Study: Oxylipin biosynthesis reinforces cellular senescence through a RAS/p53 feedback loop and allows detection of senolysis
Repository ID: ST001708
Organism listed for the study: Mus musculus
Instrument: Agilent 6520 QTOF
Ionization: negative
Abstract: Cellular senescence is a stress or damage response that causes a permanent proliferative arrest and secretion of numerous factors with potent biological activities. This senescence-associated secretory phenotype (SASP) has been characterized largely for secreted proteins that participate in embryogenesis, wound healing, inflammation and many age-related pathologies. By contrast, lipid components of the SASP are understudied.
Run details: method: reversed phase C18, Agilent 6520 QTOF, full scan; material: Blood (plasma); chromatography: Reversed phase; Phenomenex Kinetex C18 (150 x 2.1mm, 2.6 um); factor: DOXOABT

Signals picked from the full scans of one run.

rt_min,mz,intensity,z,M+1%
32.87,367.358,2.0e4,1,25
32.89,804.451,9.4e3,-,-
32.94,915.602,6.3e3,1,71
32.94,213.148,4.9e3,-,-
32.99,305.177,3.9e3,-,-
33.02,268.954,3.4e3,-,-
33.34,141.017,1.4e4,-,-
33.69,194.988,4.6e3,-,-
33.69,226.978,4.3e3,-,-
33.88,197.963,4.8e3,-,-
34.03,170.944,3.4e3,-,-
34.23,807.991,4.4e3,-,-
34.25,374.993,3.8e3,1,15
34.27,173.013,5.4e3,-,-
34.28,334.978,3.8e3,-,-
34.30,217.003,4.0e4,1,7
34.35,374.991,3.8e3,-,-
34.44,156.982,4.5e3,-,-
35.06,1035.993,6.0e3,-,-
35.61,982.021,6.0e3,-,-
